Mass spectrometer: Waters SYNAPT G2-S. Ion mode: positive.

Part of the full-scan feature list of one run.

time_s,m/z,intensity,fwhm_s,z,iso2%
85,304.150,9.1e2,7,-,-
85,270.144,8.2e2,6,-,-
85,258.097,7.8e2,6,-,-
85,179.082,7.6e2,10,-,-
85,148.061,4.8e2,9,-,-
86,181.097,6.4e3,5,1,-
86,194.067,6.1e3,3,-,-
86,279.099,5.2e3,6,-,-
86,315.101,3.9e3,3,1,-
86,163.087,3.1e3,4,-,-
86,213.087,2.6e3,5,-,-
86,211.108,2.4e3,10,-,-
86,215.139,1.7e3,9,-,-
86,269.113,8.2e2,12,-,-
87,171.065,6.5e3,3,-,-
87,189.123,6.1e3,4,-,-
87,311.073,5.6e3,5,-,-
87,178.050,4.5e3,4,-,-
87,122.060,4.4e3,4,-,-
87,169.097,4.0e3,4,-,-
87,313.140,3.8e3,7,-,-
87,289.049,3.2e3,3,-,-
87,160.042,3.1e3,3,-,-
87,243.043,2.7e3,3,-,-
87,290.149,2.3e3,8,-,-
87,250.107,1.6e3,4,-,-
87,191.082,1.4e3,13,-,-
87,333.115,1.4e3,6,-,-
87,200.091,1.3e3,9,-,-
87,261.089,1.1e3,5,-,-
87,214.017,1.0e3,3,-,-
87,111.044,9.4e2,12,-,-
87,271.038,9.1e2,5,-,-
87,202.016,5.9e2,5,-,-
87,387.178,5.2e2,11,-,-
87,339.153,4.9e2,8,-,-
88,195.113,4.9e3,4,-,-
88,156.102,4.6e3,4,-,-
88,244.118,4.4e3,7,-,-
88,315.154,4.2e3,4,-,-
88,385.117,3.0e3,3,-,-
88,222.079,2.7e3,6,-,-
88,328.138,2.7e3,4,-,-
88,279.170,2.2e3,4,-,-
88,245.096,2.1e3,5,-,-
88,204.068,2.1e3,4,-,-
88,149.060,1.5e3,6,-,-
88,264.123,1.5e3,5,-,-
88,322.176,1.3e3,12,-,-
88,404.058,1.2e3,4,-,-
88,312.156,1.2e3,5,-,-
88,332.169,9.8e2,5,-,-
88,202.086,5.4e2,11,-,-
89,210.112,5.3e3,4,1,-
89,209.092,5.2e3,4,-,-
89,281.106,4.1e3,3,-,-
89,375.223,3.4e3,4,-,-
89,323.160,3.1e3,5,-,-
89,190.087,2.9e3,5,-,-
89,238.069,2.7e3,6,-,-
89,180.066,2.5e3,5,-,-
89,256.118,2.3e3,9,-,-
89,194.117,2.2e3,5,-,-
89,139.039,1.5e3,9,-,-
89,241.118,1.4e3,9,-,-
89,283.110,1.3e3,6,-,-
89,182.045,1.2e3,5,-,-
89,138.055,1.1e3,13,-,-
89,282.098,1.1e3,9,-,-
90,241.155,5.9e3,5,-,-
90,165.055,5.3e3,4,-,-
90,196.097,4.4e3,4,-,-
90,340.187,3.9e3,4,-,-
90,136.076,3.8e3,6,-,-
90,112.076,3.7e3,4,-,-
90,124.076,3.7e3,6,-,-
90,225.124,3.5e3,9,-,-
90,309.143,3.1e3,4,-,-
90,122.025,2.4e3,5,-,-
90,176.071,2.3e3,4,-,-
90,326.171,1.9e3,5,-,-
90,257.149,1.7e3,11,-,-
90,138.092,1.6e3,5,-,-
90,279.093,1.3e3,24,-,-
90,294.181,1.2e3,19,-,-
90,404.152,9.8e2,4,-,-
90,286.129,8.1e2,8,-,-
90,252.124,7.2e2,13,-,-
91,283.129,6.3e3,4,-,-
91,294.058,3.7e3,3,-,-
91,170.081,3.4e3,5,-,-
91,183.077,3.0e3,4,-,-
91,301.139,2.5e3,3,-,-
91,366.119,2.5e3,6,-,-
91,272.124,2.2e3,4,-,-
91,327.156,1.6e3,5,-,-
91,240.086,1.3e3,5,-,-
91,298.175,1.1e3,7,-,-
91,328.150,1.0e3,9,-,-
91,220.097,9.5e2,8,-,-
91,299.110,8.9e2,5,-,-
91,324.155,8.6e2,7,-,-
91,341.171,6.9e2,7,-,-
92,227.139,5.9e3,5,-,-
92,248.094,5.8e3,6,-,-
92,198.113,4.4e3,6,-,-
92,167.082,4.4e3,5,-,-
92,267.133,4.1e3,6,-,-
92,336.154,3.7e3,3,-,-
92,282.180,3.6e3,5,-,-
92,154.087,3.5e3,4,-,-
92,295.127,3.3e3,4,-,-
92,296.160,3.2e3,4,-,-
92,221.128,3.1e3,6,-,-
92,207.113,2.9e3,4,-,-
92,180.102,2.8e3,4,-,-
92,339.068,2.5e3,11,-,-
92,216.087,2.4e3,4,-,-
92,295.165,2.1e3,9,-,-
92,321.075,1.7e3,6,-,-
92,114.066,1.5e3,20,-,-
92,257.059,1.2e3,5,-,-
92,181.049,1.2e3,10,-,-
92,268.080,1.1e3,6,-,-
92,194.081,1.1e3,20,-,-
92,216.123,9.2e2,8,-,-
92,141.091,7.0e2,4,-,-
92,312.191,6.9e2,7,-,-
93,136.039,3.5e3,5,-,-
93,151.087,3.4e3,6,-,-
93,126.055,2.9e3,8,-,-
93,266.103,2.5e3,4,-,-
93,292.165,2.4e3,5,-,-
93,154.097,2.2e3,5,-,-
93,364.139,2.1e3,4,-,-
93,169.050,1.5e3,6,-,-
93,149.108,1.3e3,13,-,-
93,291.134,1.2e3,8,-,-
93,233.150,1.1e3,4,-,-
93,101.060,1.0e3,10,-,-
93,255.084,9.6e2,15,-,-
93,173.129,7.7e2,6,-,-
93,250.071,6.1e2,7,-,-
94,315.155,2.6e3,4,-,-
94,263.140,2.6e3,6,-,-
94,292.084,2.3e3,4,-,-
94,369.081,2.2e3,6,-,-
94,149.071,1.9e3,5,-,-
94,151.075,1.3e3,5,-,-
94,222.112,1.2e3,9,-,-
94,234.077,1.1e3,16,-,-
94,218.045,7.3e2,5,-,-
94,326.207,5.9e2,6,-,-
95,299.160,6.5e3,4,-,-
95,245.150,3.9e3,4,-,-
95,214.107,3.7e3,4,-,-
95,224.128,2.6e3,4,-,-
95,174.057,2.2e3,3,-,-
95,229.118,2.1e3,15,-,-
95,193.134,1.9e3,8,-,-
95,173.081,1.9e3,5,-,-
95,349.139,1.7e3,6,-,-
95,302.158,1.5e3,8,-,-
95,333.147,1.4e3,15,-,-
95,193.050,1.4e3,6,-,-
95,269.111,1.3e3,5,-,-
95,266.139,1.2e3,9,-,-
95,439.169,1.2e3,9,-,-
95,155.107,1.1e3,6,-,-
95,228.124,7.5e2,10,-,-
96,269.150,6.6e3,7,1,-
96,186.058,6.3e3,4,-,-
96,286.140,3.8e3,6,-,-
96,240.134,2.4e3,9,-,-
96,277.155,2.3e3,6,-,-
96,277.118,1.7e3,12,-,-
96,306.144,1.6e3,9,-,-
96,268.130,1.5e3,6,-,-
96,164.107,1.5e3,11,-,-
96,195.065,1.4e3,7,-,-
96,335.167,1.4e3,6,-,-
96,348.175,1.3e3,5,-,-
97,206.117,4.8e3,5,-,-
97,132.102,4.5e3,7,-,-
97,179.071,4.2e3,6,-,-
97,118.065,4.0e3,5,-,-
97,310.176,3.5e3,7,-,-
97,383.153,3.0e3,6,-,-
97,261.145,2.6e3,7,-,-
97,197.080,2.4e3,8,-,-
97,165.093,2.4e3,5,-,-
97,197.092,2.1e3,10,-,-
97,237.123,2.1e3,5,-,-
97,170.061,1.9e3,4,-,-
97,223.144,1.8e3,9,-,-
97,186.113,1.7e3,8,-,-
97,174.091,1.1e3,10,-,-
97,339.155,8.1e2,7,-,-
97,235.144,7.2e2,6,-,-
99,207.065,5.0e3,6,-,-
99,236.092,4.4e3,7,-,-
99,151.039,4.4e3,5,-,-
99,177.102,4.1e3,8,-,-
99,313.140,3.4e3,6,-,-
99,336.155,2.2e3,5,-,-
99,219.114,2.1e3,6,-,-
99,125.097,1.8e3,5,-,-
99,249.124,1.3e3,13,-,-
99,161.061,4.7e2,10,-,-
100,156.102,5.9e3,7,-,-
100,265.118,5.8e3,5,-,-
100,357.211,4.4e3,6,-,-
100,417.117,4.3e3,3,-,-
100,155.070,4.1e3,5,-,-
100,327.088,3.5e3,8,-,-
100,178.086,2.4e3,5,-,-
100,198.076,2.4e3,5,-,-
100,123.044,2.3e3,6,-,-
100,250.144,1.4e3,8,-,-
100,203.081,1.0e3,8,-,-
100,310.142,7.3e2,6,-,-
101,152.071,3.0e3,5,-,-
101,245.160,2.5e3,4,-,-
101,110.060,2.0e3,8,-,-
101,179.081,1.9e3,9,-,-
101,310.212,1.8e3,5,-,-
101,148.040,6.3e2,10,-,-
102,244.154,6.2e3,3,-,-
102,116.051,3.5e3,4,-,-
102,183.113,2.6e3,4,-,-
102,211.108,2.3e3,12,-,-
102,262.111,2.2e3,4,-,-
102,623.123,1.8e3,8,-,-
103,120.081,6.8e3,7,-,-
103,401.237,5.9e3,4,1,-
103,447.091,3.9e3,4,-,-
103,230.101,8.2e2,7,-,-
103,252.085,6.9e2,14,-,-
103,276.088,5.3e2,5,-,-
104,362.216,5.4e3,6,-,-
104,223.096,4.3e3,5,-,-
104,159.029,3.5e3,7,-,-
104,133.086,3.4e3,9,-,-
104,208.060,3.0e3,4,-,-
104,241.106,2.8e3,5,-,-
104,167.070,2.0e3,11,-,-
104,245.128,1.8e3,7,-,-
104,177.112,1.7e3,9,-,-
104,220.062,1.2e3,6,-,-
104,423.218,1.1e3,4,-,-
104,126.022,9.3e2,6,-,-
104,254.151,8.1e2,10,-,-
105,272.094,5.2e3,4,-,-
105,259.075,3.8e3,3,-,-
105,121.065,2.9e3,10,-,-
105,223.107,2.0e3,4,-,-
105,164.036,1.9e3,4,-,-
105,195.149,1.6e3,5,-,-
105,273.075,9.2e2,8,-,-
105,212.128,8.8e2,13,-,-
105,320.115,5.4e2,10,-,-
106,177.055,4.9e3,4,-,-
106,146.060,4.0e3,4,-,-
106,107.049,3.7e3,5,-,-
106,225.123,2.7e3,6,-,-
106,195.065,2.3e3,4,-,-
106,202.107,2.3e3,4,-,-
106,149.060,2.1e3,6,-,-
106,238.106,1.7e3,7,-,-
106,192.066,1.6e3,5,-,-
106,360.202,1.2e3,7,-,-
106,213.111,1.1e3,11,-,-
106,129.069,1.0e3,7,-,-
106,141.091,1.0e3,7,-,-
106,209.081,9.8e2,5,-,-
106,133.065,9.0e2,20,-,-
106,282.131,7.8e2,10,-,-
106,207.101,7.6e2,22,-,-
106,325.175,7.2e2,11,-,-
106,303.135,6.8e2,8,-,-
106,205.087,5.2e2,7,-,-
107,119.049,5.8e3,4,-,-
107,153.055,5.7e3,4,-,-
107,137.060,5.4e3,4,-,-
107,445.264,4.9e3,4,-,-
107,462.290,4.3e3,3,-,-
107,283.165,4.0e3,4,-,-
107,156.102,3.9e3,4,-,-
107,131.086,2.9e3,7,-,-
107,130.050,2.9e3,14,-,-
107,372.126,2.7e3,5,-,-
107,128.107,2.2e3,8,-,-
107,186.058,2.2e3,6,-,-
107,125.060,2.2e3,3,-,-
107,467.246,1.9e3,3,-,-
107,265.154,1.7e3,9,-,-
107,200.128,8.9e2,10,-,-
107,105.070,8.5e2,31,-,-
107,281.099,8.1e2,7,-,-
107,189.090,6.9e2,9,-,-
108,283.129,3.2e3,5,-,-
108,221.128,3.0e3,5,-,-
108,205.097,2.5e3,4,-,-
108,224.091,1.8e3,14,-,-
108,246.170,1.7e3,6,-,-
108,153.091,1.3e3,14,-,-
108,211.095,1.2e3,5,-,-
108,117.071,8.9e2,10,-,-
108,159.091,8.8e2,19,-,-
108,223.133,6.3e2,11,-,-
108,233.117,4.8e2,5,-,-
108,265.105,4.3e2,8,-,-
109,251.091,4.6e3,4,-,-
109,254.102,4.5e3,5,-,-
109,251.139,4.4e3,4,-,-
109,406.206,4.2e3,3,-,-
109,192.103,4.1e3,4,-,-
109,427.133,3.8e3,4,-,-
109,149.096,3.7e3,15,-,-
109,180.102,3.4e3,4,-,-
109,167.107,2.6e3,5,-,-
109,178.086,2.3e3,4,-,-
109,145.101,2.3e3,6,-,-
109,178.050,2.0e3,6,-,-
109,246.078,1.4e3,6,-,-
109,220.097,1.3e3,3,-,-
109,204.101,1.1e3,9,-,-
109,333.143,1.1e3,5,-,-
109,173.096,9.3e2,9,-,-
109,145.065,5.0e2,12,-,-
110,130.065,5.6e3,5,-,-
110,134.060,4.4e3,10,-,-
110,271.060,4.2e3,4,-,-
110,166.123,4.0e3,5,-,-
110,195.101,4.0e3,3,-,-
110,158.060,3.0e3,3,-,-
110,174.112,2.9e3,5,-,-
110,175.148,2.6e3,3,-,-
110,316.212,2.5e3,4,-,-
110,207.065,2.4e3,4,-,-
110,240.122,2.2e3,12,-,-
110,289.070,2.1e3,5,-,-
110,189.052,1.6e3,8,-,-
110,132.045,1.3e3,4,-,-
110,119.086,1.2e3,8,-,-
110,204.085,1.1e3,4,-,-
110,152.107,9.7e2,9,-,-
110,269.009,8.9e2,4,-,-
110,106.065,8.8e2,7,-,-
110,141.018,7.6e2,14,-,-
110,239.090,6.6e2,8,-,-
110,249.112,6.5e2,14,-,-
110,324.227,6.2e2,9,-,-
111,227.139,4.5e3,6,-,-
111,330.191,4.1e3,3,-,-
111,181.086,3.6e3,4,-,-
111,387.162,3.5e3,4,-,-
111,163.075,2.1e3,4,-,-
111,135.081,1.8e3,11,-,-
111,168.102,1.3e3,4,-,-
111,353.082,6.8e2,7,-,-
111,236.129,6.7e2,7,-,-
111,309.131,4.3e2,15,-,-
112,209.128,6.1e3,7,-,-
112,166.086,4.5e3,5,-,-
112,174.091,4.5e3,8,-,-
112,231.113,2.8e3,7,-,-
112,160.076,2.1e3,7,-,-
112,266.140,2.0e3,6,-,-
112,413.176,1.2e3,6,-,-
112,193.122,1.1e3,19,-,-
112,188.107,1.1e3,8,-,-
112,211.132,9.8e2,6,-,-
113,116.071,6.3e3,15,-,-
113,177.054,6.1e3,6,-,-
113,180.066,5.3e3,4,-,-
113,269.149,5.0e3,8,-,-
113,189.127,4.9e3,6,-,-
113,132.102,3.8e3,6,-,-
113,243.134,3.4e3,4,-,-
113,207.138,3.4e3,8,-,-
113,123.044,3.2e3,5,-,-
113,201.124,2.6e3,7,-,-
113,247.130,2.1e3,6,-,-
113,177.091,1.3e3,14,-,-
113,147.117,9.6e2,7,-,-
113,171.117,8.8e2,4,-,-
113,219.137,8.8e2,25,-,-
113,220.061,5.9e2,10,-,-
113,221.117,4.5e2,17,-,-
115,151.112,4.2e3,5,-,-
115,208.133,3.3e3,6,-,-
115,123.117,3.2e3,5,-,-
115,158.080,2.7e3,7,-,-
115,343.135,2.4e3,7,-,-
115,143.072,1.6e3,12,-,-
115,331.132,1.4e3,24,-,-
115,181.097,1.4e3,5,-,-
116,233.129,6.5e3,6,-,-
116,158.097,3.4e3,5,-,-
